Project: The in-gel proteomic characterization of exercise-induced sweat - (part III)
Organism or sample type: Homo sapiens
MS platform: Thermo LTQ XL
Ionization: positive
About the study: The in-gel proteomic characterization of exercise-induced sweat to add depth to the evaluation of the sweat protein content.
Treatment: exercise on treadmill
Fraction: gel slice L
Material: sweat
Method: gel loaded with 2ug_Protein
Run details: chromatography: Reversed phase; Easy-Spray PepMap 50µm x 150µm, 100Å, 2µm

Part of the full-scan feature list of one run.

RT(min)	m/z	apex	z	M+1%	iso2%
19.36	581.181	5.2e4	-	-	-
19.36	588.724	4.8e4	-	-	-
19.36	824.387	4.6e4	-	-	-
19.36	399.233	4.4e4	-	-	-
19.36	605.720	3.9e4	2	63	-
19.36	532.285	3.2e4	-	-	-
19.36	491.732	3.1e4	-	-	-
19.36	448.216	3.1e4	-	-	-
19.36	603.703	2.9e4	-	-	-
19.36	484.186	2.8e4	-	-	-
19.36	1183.446	2.6e4	-	-	-
19.36	452.039	2.6e4	-	-	-
19.36	434.218	2.6e4	-	-	-
19.36	399.150	2.5e4	-	-	-
19.36	636.719	2.5e4	-	-	-
19.36	477.047	2.0e4	-	-	-
19.36	373.153	1.9e4	-	-	-
19.36	720.349	1.9e4	-	-	-
19.45	528.243	3.6e4	-	-	-
19.45	1055.480	2.3e4	-	-	-
19.45	1210.435	2.1e4	-	-	-
19.45	610.328	2.1e4	-	-	-
19.45	873.404	2.0e4	-	-	-
19.45	495.301	2.0e4	-	-	-
19.45	861.403	1.9e4	-	-	-
19.45	454.229	1.4e4	-	-	-
19.45	1015.477	1.2e4	-	-	-
19.57	596.219	4.0e4	-	-	-
19.57	602.714	4.0e4	-	-	-
19.57	500.111	3.0e4	-	-	-
19.57	567.739	2.8e4	-	-	-
19.69	1250.451	2.4e4	-	-	-
19.69	604.030	1.5e4	-	-	-
19.82	564.739	3.3e4	-	-	-
19.82	431.084	1.9e4	-	-	-
19.82	502.321	1.9e4	-	-	-
19.82	435.019	1.8e4	-	-	-
19.94	605.024	1.5e4	-	-	-
20.19	430.058	4.1e4	-	-	-
20.19	475.031	2.7e4	-	-	-
20.19	660.293	2.6e4	-	-	-
20.31	603.029	5.7e4	-	-	-
20.31	589.257	2.4e4	-	-	-
20.31	709.349	1.8e4	-	-	-
20.31	356.127	1.1e4	-	-	-
20.43	731.331	2.7e4	-	-	-
20.43	468.993	2.2e4	-	-	-
20.43	518.220	2.0e4	-	-	-
20.43	383.021	1.9e4	-	-	-
20.43	586.943	1.6e4	-	-	-
20.43	786.770	1.6e4	-	-	-
20.55	697.323	2.1e4	-	-	-
20.55	600.976	2.1e4	-	-	-
20.66	439.048	2.0e4	-	-	-
20.66	578.950	1.6e4	-	-	-
20.78	488.979	5.7e4	-	-	-
20.78	783.341	3.3e4	-	-	-
20.78	502.968	2.9e4	-	-	-
20.78	508.985	2.7e4	-	-	-
20.78	487.065	1.8e4	-	-	-
20.78	780.386	1.7e4	-	-	-
20.78	584.968	1.6e4	-	-	-
20.78	533.068	1.4e4	-	-	-
20.90	531.091	5.5e4	-	-	-
20.90	487.003	5.2e4	-	-	-
20.90	564.961	3.0e4	-	-	-
20.90	850.110	2.5e4	-	-	-
20.90	504.105	1.4e4	-	-	-
21.03	907.060	4.2e4	-	-	-
21.03	879.087	3.4e4	-	-	-
21.03	938.994	3.3e4	-	-	-
21.03	906.087	2.8e4	-	-	-
21.03	874.125	2.2e4	-	-	-
21.15	611.294	7.0e4	-	-	-
21.15	1220.578	5.5e4	-	-	-
21.15	918.985	5.1e4	-	-	-
21.15	542.993	4.3e4	-	-	-
21.15	383.006	3.7e4	-	-	-
21.15	1016.999	3.0e4	-	-	-
21.15	467.970	2.9e4	-	-	-
21.15	498.934	2.6e4	-	-	-
21.15	921.048	2.3e4	-	-	-
21.15	382.017	2.3e4	-	-	-
21.15	562.985	2.3e4	-	-	-
21.15	477.028	2.2e4	-	-	-
21.15	944.043	2.1e4	-	-	-
21.15	506.048	1.8e4	-	-	-
21.27	556.968	6.2e4	-	-	-
21.27	985.011	5.8e4	-	-	-
21.27	983.042	5.1e4	1	39	-
21.27	829.420	4.4e4	-	-	-
21.27	1006.999	3.6e4	-	-	-
21.27	929.036	3.5e4	-	-	-
21.27	469.974	3.2e4	-	-	-
21.27	566.130	1.7e4	-	-	-
21.36	427.005	6.8e4	-	-	-
21.36	942.732	6.0e4	-	-	-
21.36	1381.103	4.3e4	-	-	-
21.36	917.976	4.2e4	-	-	-
21.36	509.109	4.1e4	-	-	-
21.36	1000.987	4.0e4	-	-	-
21.36	407.032	3.7e4	-	-	-
21.36	587.300	3.3e4	-	-	-
21.36	979.018	3.3e4	-	-	-
21.36	999.002	3.1e4	-	-	-
21.36	486.041	3.0e4	-	-	-
21.36	1413.108	2.9e4	-	-	-
21.36	496.977	2.6e4	-	-	-
21.36	486.982	2.5e4	-	-	-
21.36	988.002	2.1e4	-	-	-
21.46	977.026	7.0e4	-	-	-
21.46	1376.156	6.7e4	-	-	-
21.46	1384.095	5.9e4	1	80	-
21.46	923.018	5.3e4	-	-	-
21.46	1361.132	5.2e4	-	-	-
21.46	1403.095	5.1e4	-	-	-
21.46	443.064	3.4e4	-	-	-
21.46	1378.155	3.3e4	-	-	-
21.46	496.237	2.2e4	-	-	-
21.46	408.994	2.0e4	-	-	-
21.57	447.030	6.3e4	-	-	-
21.57	1359.133	6.0e4	-	-	-
21.57	904.116	4.8e4	-	-	-
21.57	881.060	4.3e4	-	-	-
21.57	521.999	4.0e4	-	-	-
21.70	879.059	5.4e4	-	-	-
21.77	391.037	7.0e4	-	-	-
21.77	933.001	5.0e4	-	-	-
21.77	801.075	4.1e4	-	-	-
21.85	723.653	7.0e4	-	-	-
21.85	464.079	6.5e4	-	-	-
21.85	476.972	6.0e4	-	-	-
21.85	1273.140	5.6e4	-	-	-
21.85	792.011	5.6e4	-	-	-
21.85	1789.068	4.9e4	-	-	-
21.85	708.136	4.2e4	-	-	-
21.85	813.083	3.4e4	-	-	-
21.85	448.014	2.5e4	-	-	-
21.85	1294.181	2.4e4	-	-	-
21.94	846.102	6.7e4	-	-	-
21.94	463.087	6.5e4	-	-	-
21.94	857.100	5.2e4	-	-	-
21.94	874.062	4.4e4	-	-	-
21.94	1326.088	4.1e4	-	-	-
22.06	811.087	6.4e4	-	-	-
22.06	686.155	6.4e4	-	-	-
22.06	972.425	4.2e4	-	-	-
22.06	905.024	3.6e4	-	-	-
22.06	1803.145	3.4e4	-	-	-
22.18	896.013	6.9e4	-	-	-
22.18	1693.194	5.3e4	-	-	-
22.18	457.054	4.0e4	-	-	-
22.18	796.343	3.8e4	-	-	-
22.18	899.160	2.9e4	-	-	-
22.31	1494.163	7.3e4	1	93	-
22.31	1486.164	5.2e4	-	-	-
22.31	1706.680	4.8e4	2	164	-
22.31	1488.711	3.9e4	-	-	-
22.31	1314.070	3.7e4	-	-	-
22.31	884.132	3.1e4	-	-	-
22.31	965.034	2.9e4	-	-	-
22.44	882.134	7.0e4	-	-	-
22.44	621.303	6.2e4	-	-	-
22.44	1483.160	4.6e4	2	149	-
22.44	1709.167	4.5e4	-	-	-
22.44	1079.098	2.2e4	-	-	-
22.55	1492.149	6.9e4	-	-	-
22.55	440.079	6.5e4	-	-	-
22.55	1905.715	5.7e4	1	57	-
22.55	1691.224	4.4e4	2	124	-
22.55	1682.211	4.3e4	1	137	-
22.55	1913.224	4.2e4	1	130	-
22.55	405.042	3.6e4	-	-	-
22.55	426.052	2.3e4	-	-	-
22.65	860.394	6.6e4	-	-	-
22.65	1910.265	6.2e4	1	61	-
22.65	472.262	6.1e4	-	-	-
22.65	421.028	5.5e4	-	-	-
22.65	1703.686	4.7e4	2	173	-
22.65	1698.740	4.3e4	1	166	-
22.65	1710.662	3.1e4	-	-	-
22.74	1485.661	7.1e4	-	-	-
22.74	1275.137	6.9e4	-	-	-
22.74	862.078	6.5e4	-	-	-
22.74	1491.150	6.3e4	2	93	-
22.74	1482.194	5.4e4	-	-	-
22.74	1708.170	5.2e4	-	-	-
22.74	1692.720	4.6e4	-	-	-
22.74	1492.650	4.3e4	1	144	-
22.85	1273.640	7.2e4	1	92	71
22.85	1489.211	6.6e4	1	86	-
22.85	1072.105	6.6e4	1	42	-
22.85	1693.695	5.8e4	2	136	-
22.85	1681.210	5.7e4	-	-	-
22.85	1717.172	5.1e4	-	-	-
22.85	371.100	2.7e4	-	-	-
22.85	1338.085	2.4e4	-	-	-
22.85	1925.196	2.2e4	-	-	-
22.98	1702.243	6.3e4	-	-	-
22.98	1280.632	5.9e4	-	-	-
22.98	1909.763	4.8e4	1	104	-
22.98	1490.147	4.5e4	2	98	-
22.98	1481.198	4.2e4	2	90	-
22.98	1505.651	3.5e4	-	-	-
22.98	1498.642	3.4e4	1	88	92
22.98	1715.671	3.3e4	2	110	-
22.98	1685.208	3.2e4	-	-	-
22.98	1689.722	3.2e4	-	-	-
22.98	1500.139	3.1e4	2	102	-
22.98	1711.167	3.0e4	-	-	-
22.98	421.102	3.0e4	-	-	-
22.98	1903.720	3.0e4	2	202	-
23.11	885.440	7.3e4	-	-	-
23.11	1706.181	6.1e4	-	-	-
23.11	702.131	5.8e4	-	-	-
23.11	1902.243	4.9e4	-	-	-
23.11	1692.217	4.3e4	-	-	-
23.11	870.060	3.0e4	-	-	-
23.22	765.369	6.1e4	-	-	-
23.22	1915.212	5.2e4	-	-	-
23.22	1265.154	4.9e4	-	-	-
23.22	1906.212	4.7e4	-	-	-
23.22	1913.716	4.6e4	1	124	-
23.22	1725.168	4.2e4	-	-	-
23.22	1701.666	4.0e4	-	-	-
23.22	1289.614	3.6e4	-	-	-
23.35	1489.712	7.1e4	1	54	-
23.35	1743.680	4.1e4	-	-	-
23.35	1499.139	3.9e4	-	-	-
23.35	1482.691	3.6e4	-	-	-
23.35	1690.722	3.5e4	-	-	-
23.35	448.015	3.0e4	-	-	-
23.48	1070.107	6.9e4	2	88	-
23.48	441.028	6.5e4	-	-	-
23.48	907.035	3.2e4	-	-	-
23.48	357.066	3.2e4	-	-	-
23.48	1715.171	3.0e4	-	-	-
23.48	543.323	2.6e4	-	-	-
23.60	924.422	5.1e4	-	-	-
23.60	1290.116	4.7e4	-	-	-
23.60	1336.091	3.7e4	-	-	-
23.60	1063.617	2.6e4	-	-	-
23.70	1494.661	6.8e4	1	79	-
23.70	885.027	5.6e4	-	-	-
23.70	897.022	5.6e4	-	-	-
23.70	1471.883	5.5e4	2	163	-
23.70	1496.158	4.2e4	-	-	-
23.70	1710.162	4.0e4	-	-	-
23.70	1488.213	4.0e4	-	-	-
23.70	910.034	3.5e4	-	-	-
23.70	846.879	3.4e4	-	-	-
23.78	1261.860	7.5e4	2	108	-
23.78	1288.115	7.3e4	-	-	-
23.78	682.385	6.3e4	-	-	-
23.78	371.227	6.1e4	-	-	-
23.78	1308.126	4.3e4	-	-	-
23.78	1753.237	3.9e4	-	-	-
23.78	632.285	3.0e4	-	-	-
23.78	892.029	2.7e4	-	-	-
23.78	1763.150	2.3e4	-	-	-
23.86	908.027	4.2e4	-	-	-
23.86	443.016	3.9e4	-	-	-
23.86	1329.075	3.5e4	-	-	-
23.86	503.105	3.1e4	-	-	-
23.95	485.980	6.2e4	-	-	-
23.95	802.428	5.7e4	-	-	-
23.95	1335.082	5.6e4	-	-	-
23.95	1147.839	4.5e4	-	-	-
23.95	1331.188	4.4e4	-	-	-
23.95	522.000	4.2e4	-	-	-
23.95	1378.153	4.1e4	-	-	-
23.95	356.068	2.2e4	-	-	-
24.06	942.051	7.2e4	-	-	-
24.06	931.003	6.7e4	-	-	-
24.06	856.522	6.1e4	-	-	-
24.06	1337.081	5.8e4	-	-	-
24.06	406.027	5.3e4	-	-	-
24.06	446.089	4.7e4	-	-	-
24.06	484.973	4.2e4	-	-	-
24.06	782.437	4.1e4	-	-	-
24.06	1115.569	4.0e4	-	-	-
24.06	558.790	3.7e4	-	-	-
24.06	429.942	2.7e4	-	-	-
24.06	987.001	2.2e4	-	-	-
24.06	996.044	2.1e4	-	-	-
24.17	754.778	7.3e4	-	-	-
24.17	1333.183	4.8e4	-	-	-
24.17	383.006	4.8e4	-	-	-
24.17	467.969	4.7e4	-	-	-
24.17	985.010	4.0e4	-	-	-
24.17	965.038	4.0e4	-	-	-
24.17	917.977	3.8e4	1	87	-
24.17	542.992	3.4e4	-	-	-
24.17	1000.989	3.0e4	-	-	-
24.17	944.049	2.8e4	-	-	-
24.17	755.278	2.8e4	-	-	-
24.17	979.024	2.7e4	-	-	-
24.29	1360.136	3.7e4	-	-	-
24.29	415.035	3.3e4	-	-	-
24.29	1405.090	3.2e4	-	-	-
24.29	1403.097	3.1e4	-	-	-
24.29	371.100	2.4e4	-	-	-
24.29	685.386	1.9e4	-	-	-
24.42	496.977	3.7e4	-	-	-
24.53	556.968	5.2e4	-	-	-
24.73	778.342	7.4e4	-	-	-
24.73	1426.144	6.6e4	-	-	-
24.73	575.582	6.3e4	-	-	-
24.73	880.038	6.3e4	-	-	-
24.73	911.027	5.9e4	-	-	-
24.81	537.310	7.1e4	-	-	-
24.81	668.144	3.9e4	-	-	-
24.90	464.974	5.6e4	-	-	-
24.90	488.979	3.7e4	-	-	-
25.10	412.751	3.9e4	-	-	-
25.10	869.387	2.7e4	-	-	-
25.10	487.003	2.7e4	-	-	-
25.21	466.997	4.4e4	-	-	-
25.32	740.385	7.0e4	-	-	-
25.32	354.696	3.3e4	-	-	-
25.32	655.798	2.4e4	-	-	-
25.44	1037.068	4.5e4	-	-	-
25.44	854.617	3.2e4	-	-	-
25.44	419.078	1.9e4	-	-	-
25.54	1015.086	7.3e4	1	37	-
25.54	867.889	6.5e4	-	-	-
25.54	577.043	5.1e4	-	-	-
25.54	1012.127	4.4e4	-	-	-
25.54	476.987	3.7e4	-	-	-
25.54	555.042	3.4e4	-	-	-
25.54	620.971	2.7e4	-	-	-
25.54	441.060	1.9e4	-	-	-
25.66	865.624	7.4e4	-	-	-
25.66	978.782	7.2e4	-	-	-
25.66	1054.816	7.1e4	-	-	-
25.66	955.103	6.4e4	-	-	-
25.66	955.769	6.0e4	-	-	-
25.66	625.964	5.6e4	-	-	-
25.66	823.875	5.2e4	-	-	-
25.66	1145.098	4.8e4	-	-	-
25.66	1147.097	3.9e4	-	-	-
25.66	371.100	2.7e4	-	-	-
25.66	755.368	2.2e4	-	-	-
25.76	444.023	7.2e4	-	-	-
25.76	634.958	5.6e4	-	-	-
25.76	886.386	5.2e4	-	-	-
25.76	724.993	4.8e4	-	-	-
25.76	646.977	4.3e4	-	-	-
25.76	612.994	3.4e4	-	-	-
25.76	867.386	2.8e4	-	-	-
25.76	708.965	2.2e4	-	-	-
25.76	1032.038	2.2e4	-	-	-
25.76	556.027	2.2e4	-	-	-
25.76	362.019	2.0e4	-	-	-
25.76	621.970	2.0e4	-	-	-
25.88	610.998	7.4e4	-	-	-
25.88	848.874	5.9e4	-	-	-
25.88	1167.082	3.8e4	1	54	-
25.88	590.081	3.1e4	-	-	-
25.88	648.972	1.8e4	-	-	-
26.02	487.045	4.4e4	-	-	-
26.02	446.000	4.1e4	-	-	-
26.02	640.976	2.7e4	-	-	-
26.02	487.025	2.4e4	-	-	-
26.25	425.008	3.2e4	-	-	-
26.25	403.027	2.9e4	-	-	-
26.25	507.032	2.4e4	-	-	-
26.25	823.920	1.9e4	-	-	-
26.37	444.996	2.5e4	-	-	-
26.37	628.968	2.5e4	-	-	-
26.49	896.898	6.3e4	-	-	-
26.49	863.635	5.0e4	-	-	-
26.49	1145.486	3.3e4	-	-	-
26.49	593.557	2.0e4	-	-	-
26.49	439.007	1.6e4	-	-	-
26.60	1169.494	7.2e4	-	-	-
26.60	823.121	6.0e4	-	-	-
26.60	960.443	6.0e4	-	-	-
26.60	877.623	5.1e4	-	-	-
26.60	876.872	4.7e4	-	-	-
26.60	1169.829	4.3e4	-	-	-
26.60	1058.820	3.9e4	-	-	-
26.60	639.000	3.0e4	-	-	-
26.60	1325.108	2.0e4	2	138	-
26.60	873.873	1.9e4	-	-	-
26.60	473.088	1.6e4	-	-	-
26.70	670.847	6.6e4	-	-	-
26.70	586.321	6.2e4	-	-	-
26.70	798.120	6.1e4	-	-	-
26.70	705.818	5.6e4	2	51	-
26.70	801.413	4.7e4	-	-	-
26.70	1394.657	4.7e4	-	-	-
26.70	670.346	4.4e4	-	-	-
26.70	700.365	4.2e4	-	-	-
26.70	798.368	3.6e4	-	-	-
26.70	400.254	3.1e4	-	-	-
26.70	708.822	2.6e4	-	-	-
26.70	983.454	2.1e4	3	187	-
26.70	504.106	1.4e4	-	-	-
26.81	424.989	3.3e4	-	-	-
